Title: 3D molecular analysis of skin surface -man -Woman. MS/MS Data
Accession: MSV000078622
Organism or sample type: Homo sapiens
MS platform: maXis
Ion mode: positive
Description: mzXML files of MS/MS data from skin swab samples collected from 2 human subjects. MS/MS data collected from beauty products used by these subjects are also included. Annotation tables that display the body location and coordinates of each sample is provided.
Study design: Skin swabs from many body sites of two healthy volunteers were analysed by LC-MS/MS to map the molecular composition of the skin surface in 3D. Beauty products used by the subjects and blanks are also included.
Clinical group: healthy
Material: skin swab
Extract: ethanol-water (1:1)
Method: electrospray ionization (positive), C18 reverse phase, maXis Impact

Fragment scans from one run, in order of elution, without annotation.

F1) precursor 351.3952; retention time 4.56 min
<mass_to_charge>136.0811 191.1024 204.9436 207.9799 211.0876 215.0609 228.1098 249.1411 260.1233 289.1982 291.1506 292.0306 297.2151 301.1696 306.1522 309.2097 313.3028 318.1785 325.1480 329.1644 331.1928 333.1693 333.1983 334.2306 349.1886 349.2447</mass_to_charge>
<RelativeIntensity>30.97 35.40 38.93 30.08 38.93 44.23 38.93 26.55 51.32 36.29 47.79 23.01 23.90 38.04 23.01 16.81 21.24 30.97 42.48 51.32 24.77 10.62 28.31 19.46 100.00 26.55</RelativeIntensity>

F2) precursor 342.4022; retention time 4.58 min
<mass_to_charge>107.0535 144.1709 147.1178 162.9864 163.0728 171.0964 177.1248 220.0767 225.1174 228.1157 239.1060 245.1590 247.1132 251.1772 252.1052 263.0969 269.1898 283.2144 284.2018 298.1625 307.1925 311.1229 324.2160 324.2384 327.2248 335.1369 340.1129 340.1826</mass_to_charge>
<RelativeIntensity>43.26 61.52 40.38 47.12 40.38 46.14 56.74 53.86 45.19 46.14 45.19 45.19 46.14 51.90 49.05 47.12 48.07 64.40 49.05 50.98 43.26 45.19 100.00 46.14 49.05 41.36 49.05 46.14</RelativeIntensity>

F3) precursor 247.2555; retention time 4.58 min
<mass_to_charge>109.0598 110.9799 146.9967 163.1363 166.9707 174.0818 182.1222 191.0556 204.0813 215.0930 219.1095 225.0040 227.1791 229.0574 232.0757 245.0967 245.1341</mass_to_charge>
<RelativeIntensity>37.92 55.18 70.67 75.85 82.77 74.15 72.41 75.85 100.00 32.74 70.67 84.46 62.05 82.77 62.05 75.85 67.23</RelativeIntensity>

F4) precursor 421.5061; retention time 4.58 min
<mass_to_charge>131.0817 174.1372 175.0679 226.1067 234.1171 261.0290 262.1199 268.1559 280.1574 295.1877 315.8225 319.0450 333.1692 345.1366 347.2469 362.1913 362.7292 366.2279 385.1670 385.2334 392.1810 392.7052 401.2645 403.2959 415.2673 419.2051 419.2308 419.2768</mass_to_charge>
<RelativeIntensity>24.00 33.33 23.33 26.66 36.67 25.34 23.33 26.00 23.33 24.00 30.66 25.34 26.66 29.32 33.33 25.34 24.00 22.67 27.34 35.33 37.33 32.01 24.00 24.67 26.00 48.00 100.00 27.34</RelativeIntensity>

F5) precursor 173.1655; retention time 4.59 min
<mass_to_charge>82.9448 128.9829 132.0037 153.1635</mass_to_charge>
<RelativeIntensity>8.77 66.68 100.00 64.90</RelativeIntensity>

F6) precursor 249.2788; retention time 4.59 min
<mass_to_charge>109.0619 109.1117 135.0016 160.9959 192.9801 194.1705 199.0558 220.2538 231.1279 233.0740 235.7457 237.1133 239.0906 247.0913 247.1323 247.1976</mass_to_charge>
<RelativeIntensity>38.64 39.48 32.76 25.20 31.92 5.04 31.92 34.45 13.44 36.13 19.32 34.45 31.92 24.36 100.00 12.60</RelativeIntensity>

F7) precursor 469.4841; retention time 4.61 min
<mass_to_charge>80.9034 154.8401 191.0721 195.1032 211.9789 217.1142 223.0978 237.9413 250.1439 268.1330 274.2275 295.1501 299.0290 305.3066 311.1474 330.0060 346.6798 370.9456 383.1935 385.1826 397.2290 406.8882 431.2068 449.2708 451.1707 466.2864 467.2143 467.2795</mass_to_charge>
<RelativeIntensity>50.78 80.94 52.36 74.61 52.36 57.11 68.22 55.56 60.33 73.00 68.22 76.17 60.33 71.44 66.67 88.89 71.44 63.50 53.95 55.56 65.06 57.11 68.22 100.00 69.83 63.50 82.50 69.83</RelativeIntensity>

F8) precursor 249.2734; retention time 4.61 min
<mass_to_charge>169.1116 190.7971 211.0644 211.1599 217.1136 247.1286 247.1694</mass_to_charge>
<RelativeIntensity>39.67 21.48 36.35 10.74 37.19 100.00 41.32</RelativeIntensity>

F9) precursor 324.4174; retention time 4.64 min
<mass_to_charge>153.1535 156.0954 205.0545 206.0844 220.2064 225.1561 227.1310 234.0500 236.9263 249.2572 261.1606 263.1613 265.1373 266.2530 268.1231 274.2933 280.9238 281.1707 282.2794 282.9685 283.0924 285.2783 291.1843 291.2250 295.0030 295.1841 305.2231 322.1444</mass_to_charge>
<RelativeIntensity>37.11 48.46 37.11 29.91 45.36 38.13 56.69 42.26 29.91 31.96 52.59 49.49 22.68 37.11 56.69 45.36 29.91 51.56 27.83 37.11 30.93 100.00 43.31 36.08 38.13 28.86 31.96 44.34</RelativeIntensity>

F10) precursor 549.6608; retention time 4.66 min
<mass_to_charge>75.8849 76.9128 165.0531 168.1066 177.0613 177.1130 182.0873 199.1229 219.1802 227.1221 279.1891 281.2209 294.1664 298.0767 303.2728 347.2136 349.1613 358.1659 407.2134 412.1834 449.4944 456.2015 463.2730 515.2715 529.2785 547.2963 547.3607 547.6390</mass_to_charge>
<RelativeIntensity>57.65 67.09 48.24 68.24 54.13 63.51 54.13 58.83 68.24 48.24 51.76 48.24 54.13 54.13 51.76 56.47 51.76 51.76 56.47 56.47 80.02 52.94 59.99 68.24 61.20 100.00 95.32 49.42</RelativeIntensity>

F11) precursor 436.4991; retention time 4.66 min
<mass_to_charge>116.9590 124.0771 137.0950 161.0969 173.1304 181.1622 196.8526 199.1120 225.0697 254.1472 289.1407 319.1837 331.2398 335.6581 336.1796 343.2024 344.2058 349.2298 353.9382 354.1516 381.2680 390.1425 390.2368 400.2210 411.7351 417.1062 417.2973 434.2596</mass_to_charge>
<RelativeIntensity>68.94 94.83 79.28 79.28 74.11 63.78 89.67 77.56 79.28 87.94 84.44 65.50 82.72 81.00 77.56 75.83 84.44 67.22 100.00 79.28 91.39 63.78 84.44 63.78 70.67 63.78 68.94 75.83</RelativeIntensity>

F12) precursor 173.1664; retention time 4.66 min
<mass_to_charge>90.9058 115.0346 131.9351 142.0714 154.9689 157.0266 158.1206</mass_to_charge>
<RelativeIntensity>59.67 74.17 74.17 75.83 80.66 16.13 100.00</RelativeIntensity>

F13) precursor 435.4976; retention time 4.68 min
<mass_to_charge>110.0719 120.0846 123.0794 151.0700 151.1458 152.8532 156.0705 158.0429 167.0426 207.0624 229.1385 235.1258 245.1339 251.1707 259.1483 294.9858 313.1370 320.1973 353.2307 376.9711 391.1883 392.8271 393.0677 393.2295 398.2844 399.2459 419.2828 433.2539</mass_to_charge>
<RelativeIntensity>62.68 59.31 79.61 69.48 77.97 81.31 91.50 100.00 76.27 64.38 62.68 77.97 69.48 76.27 61.01 64.38 67.78 72.88 72.88 81.31 64.38 76.27 61.01 72.88 62.68 62.68 79.61 77.97</RelativeIntensity>

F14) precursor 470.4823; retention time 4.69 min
<mass_to_charge>95.0826 125.0585 146.9700 178.1191 207.2085 209.1118 211.1279 216.0423 221.0250 229.1415 253.1360 293.1024 301.0347 309.1498 363.2521 368.2562 379.1144 383.1310 385.2643 428.1708 433.3044 438.2468 448.9879 451.2634 455.2666 468.2561 468.2877 468.8849</mass_to_charge>
<RelativeIntensity>66.67 45.45 66.67 53.03 51.52 72.73 100.00 63.64 48.48 68.18 56.06 78.79 77.27 46.97 59.09 57.58 45.45 50.00 45.45 57.58 69.70 48.48 77.27 48.48 68.18 62.12 65.15 50.00</RelativeIntensity>

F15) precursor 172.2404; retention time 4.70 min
<mass_to_charge>100.0746 110.9755 113.0900 125.1319 128.1052 140.1143 141.1856 154.9674</mass_to_charge>
<RelativeIntensity>87.10 100.00 67.75 40.33 62.87 46.78 40.33 53.22</RelativeIntensity>

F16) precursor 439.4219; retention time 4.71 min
<mass_to_charge>119.0880 153.0845 191.1379 202.9258 227.0558 275.7220 290.2444 299.0872 308.0242 309.1672 319.1868 320.3752 327.2246 337.2051 363.1117 379.1104 394.2599 400.1170 401.1682 402.2532 408.1490 416.9513 424.2476 425.2277 437.2183 437.2467 437.2804 437.3141</mass_to_charge>
<RelativeIntensity>96.82 74.60 77.74 57.11 55.52 100.00 55.52 49.21 42.85 47.62 61.88 44.44 49.21 57.11 65.06 44.44 53.93 42.85 60.29 39.67 88.87 73.01 76.15 55.52 60.29 90.46 52.38 46.03</RelativeIntensity>

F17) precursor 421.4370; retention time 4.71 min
<mass_to_charge>114.9832 123.0396 135.0321 147.0785 173.0804 187.9165 218.0003 224.8992 236.0694 251.0824 263.0869 275.1606 284.3423 306.2075 333.2015 343.1208 357.0591 359.1527 359.2130 360.0885 360.2357 365.2761 376.2488 391.1960 393.1544 394.1967 419.2357 419.2767</mass_to_charge>
<RelativeIntensity>36.05 41.45 36.05 53.15 45.05 33.35 34.25 31.55 27.03 40.55 28.83 31.55 27.93 37.85 27.93 39.65 36.95 53.15 36.95 47.75 25.23 41.45 28.83 30.63 38.75 34.25 100.00 91.90</RelativeIntensity>

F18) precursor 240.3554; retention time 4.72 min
<mass_to_charge>152.9689 153.1239 153.1412 156.1351 170.9770 176.1911 180.0870 183.0954 183.1681 198.0799 199.1258 203.1782 208.1260 221.0517 221.1463 221.2203 225.0306 229.0873 234.2007 237.9841</mass_to_charge>
<RelativeIntensity>80.38 67.89 35.72 66.08 80.38 78.61 96.46 62.53 23.23 76.79 57.17 75.02 87.51 100.00 76.79 62.53 67.89 85.74 8.93 26.79</RelativeIntensity>

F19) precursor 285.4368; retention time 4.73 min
<mass_to_charge>111.0448 130.9950 151.0089 157.0240 163.1489 166.9963 183.0631 189.0831 189.1296 192.2123 196.2025 201.1864 208.0629 215.0578 217.0349 225.1112 238.1622 238.2082 240.2329 240.2703 241.2337 247.0880 253.1455 253.1962 257.2459 265.1210</mass_to_charge>
<RelativeIntensity>25.37 23.90 18.54 16.59 14.15 20.98 16.59 23.41 20.98 17.07 23.41 24.39 20.49 17.56 13.66 19.51 26.34 19.51 100.00 17.07 21.95 27.32 15.12 3.41 18.05 21.95</RelativeIntensity>

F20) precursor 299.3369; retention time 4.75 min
<mass_to_charge>125.8942 140.0153 160.8593 203.7997 229.0600 238.1589 239.0890 239.1271 240.2316 240.9954 241.1406 241.2364 241.7806 248.7984 249.1526 257.2418 260.9642 261.2214 266.2462 267.9632 279.2252 284.2885 290.0883 297.1699</mass_to_charge>
<RelativeIntensity>44.73 71.04 40.79 50.00 56.59 27.63 27.63 36.84 100.00 50.00 43.43 68.45 60.56 26.31 32.90 50.00 47.38 76.34 68.45 10.53 51.35 77.66 68.45 56.59</RelativeIntensity>

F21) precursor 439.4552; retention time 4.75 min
<mass_to_charge>111.0887 144.1802 180.0815 183.0979 225.1080 237.1742 251.1673 269.0979 277.0980 281.1736 283.1490 315.2034 347.0424 350.1705 356.1909 365.1162 375.1147 377.1909 385.2718 410.1531 420.2567 421.9676 422.2456 434.4266 437.2541 437.2802 437.3179 437.8132</mass_to_charge>
<RelativeIntensity>62.10 39.40 72.70 71.21 40.91 56.05 63.63 53.02 51.49 72.70 84.84 46.98 60.60 59.07 63.63 24.23 75.77 65.16 51.49 66.65 36.35 42.42 22.72 66.65 100.00 95.44 54.56 62.10</RelativeIntensity>

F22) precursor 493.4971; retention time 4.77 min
<mass_to_charge>127.1094 129.0979 133.0846 171.1043 181.0467 184.9631 209.1490 221.1402 245.1305 267.1592 269.9504 273.1835 289.2077 303.1508 305.1427 305.1740 308.2196 319.9798 324.2294 383.1188 391.2193 407.1443 417.2517 459.3040 473.2851 474.3896 491.2084 491.2595</mass_to_charge>
<RelativeIntensity>50.00 61.12 80.62 68.07 56.95 59.73 50.00 62.51 63.90 59.73 58.34 68.07 61.12 51.39 72.24 59.73 51.39 52.78 61.12 72.24 59.73 51.39 55.56 51.39 68.07 94.44 54.17 100.00</RelativeIntensity>

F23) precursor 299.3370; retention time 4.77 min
<mass_to_charge>82.8857 132.9951 138.0071 162.0526 166.1256 184.1198 203.0646 210.8675 224.2341 227.1186 239.0840 239.1609 240.2264 240.9675 245.1460 255.1023 258.2552 266.2429 266.2688 284.2570</mass_to_charge>
<RelativeIntensity>10.60 24.50 15.23 6.62 24.50 13.90 11.26 35.75 22.52 37.74 22.52 23.18 100.00 22.52 5.96 40.39 22.52 45.03 9.27 23.84</RelativeIntensity>

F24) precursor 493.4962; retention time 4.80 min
<mass_to_charge>122.0372 130.0741 137.1015 183.0978 209.0740 215.0836 227.1214 251.1608 259.2086 273.1110 275.1040 283.1487 293.0643 357.9841 380.9678 404.1383 406.2010 415.2419 423.9068 435.2519 442.2706 455.2487 478.3282 482.2484 487.2690 491.1595 491.2567 491.3031</mass_to_charge>
<RelativeIntensity>63.54 59.46 64.86 64.86 56.77 56.77 66.23 67.59 59.46 60.82 55.41 52.72 54.05 59.46 51.36 71.63 70.27 54.05 66.23 54.05 52.72 87.86 55.41 59.46 51.36 56.77 98.68 100.00</RelativeIntensity>

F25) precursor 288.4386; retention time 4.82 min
<mass_to_charge>106.0406 106.0857 111.0760 119.0140 120.9822 130.0582 144.0940 148.0959 198.1382 201.0787 209.8601 210.0360 215.0194 217.2015 223.9628 224.2488 226.2466 240.2389 245.0803 245.1894 254.2478 255.2514 267.1231 272.2578 273.1839 273.2326 274.1971 286.1666</mass_to_charge>
<RelativeIntensity>61.34 63.63 62.51 44.30 38.63 44.30 42.04 73.86 64.75 65.92 51.12 47.71 40.90 31.82 52.29 46.59 47.71 37.49 56.82 86.37 54.53 47.71 70.45 82.96 100.00 44.30 53.41 35.22</RelativeIntensity>

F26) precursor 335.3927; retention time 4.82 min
<mass_to_charge>87.0172 114.0886 161.0585 189.0471 229.0175 244.9994 245.0772 247.8198 251.2017 289.1563 315.2206 315.2666 316.2000 318.2058 321.2799 333.1660 333.1935</mass_to_charge>
<RelativeIntensity>85.49 56.55 64.45 71.03 98.65 56.55 48.68 42.10 50.00 55.26 55.26 64.45 56.55 44.71 28.94 100.00 73.68</RelativeIntensity>

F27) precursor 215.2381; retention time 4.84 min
<mass_to_charge>105.0536 118.8708 125.1005 135.1075 137.8621 139.1125 149.0370 156.8193 173.0797 174.9939 177.0078 179.1027 179.1400 193.1123 194.0841 194.1312 196.0767 196.1129 196.9693 197.1119 205.7927 213.1368</mass_to_charge>
<RelativeIntensity>100.00 35.98 81.31 37.31 17.33 45.33 56.00 59.97 56.00 61.30 74.62 81.31 43.97 17.33 59.97 66.67 17.33 49.31 61.30 62.66 56.00 53.31</RelativeIntensity>

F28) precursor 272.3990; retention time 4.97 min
<mass_to_charge>79.0720 99.9827 113.0347 117.0527 121.0609 123.8461 138.8402 143.0877 148.1224 155.0822 155.0995 184.1977 212.9787 213.7577 214.0749 224.2406 225.2389 226.2404 230.1026 230.7883 236.2368 248.8732 251.1132 254.2480 255.2003 255.2469 256.1293 256.2504</mass_to_charge>
<RelativeIntensity>6.19 11.07 10.69 8.82 2.25 8.63 1.13 9.00 9.19 6.38 5.44 9.75 7.69 4.32 7.32 13.13 5.25 8.26 6.94 3.38 16.88 6.00 4.50 100.00 6.00 20.45 6.19 6.19</RelativeIntensity>

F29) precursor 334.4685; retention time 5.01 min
<mass_to_charge>114.0967 158.1345 161.0958 180.0779 200.0523 205.0219 234.0882 242.2468 252.2331 256.2497 257.2151 262.2502 272.3278 272.9389 274.1368 280.2606 287.8983 288.1617 289.2943 297.7037 314.7216 315.8133 316.2816 317.2859 318.2934 322.9393 326.8954 332.1655</mass_to_charge>
<RelativeIntensity>23.02 25.26 25.26 25.26 26.40 23.02 23.02 23.02 28.08 23.59 32.57 22.46 26.94 20.78 20.78 21.34 23.02 20.78 25.83 20.78 21.34 23.59 100.00 45.49 23.59 27.51 33.70 30.34</RelativeIntensity>

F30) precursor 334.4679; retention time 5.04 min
<mass_to_charge>110.9772 126.9363 146.0685 167.0650 178.0572 207.1330 208.1193 213.1788 223.0936 224.8088 242.9817 243.2454 244.9988 251.1223 255.0951 257.0660 258.1135 274.0943 280.2225 285.8126 298.2719 299.1100 299.2820 307.1574 316.2804 317.2850 332.1583 332.6627</mass_to_charge>
<RelativeIntensity>18.37 17.97 24.49 14.70 12.25 15.51 24.49 22.86 11.84 22.86 15.92 15.10 18.37 13.47 24.08 13.07 12.25 16.74 24.08 15.10 13.47 15.10 13.88 15.92 100.00 29.79 20.42 16.33</RelativeIntensity>
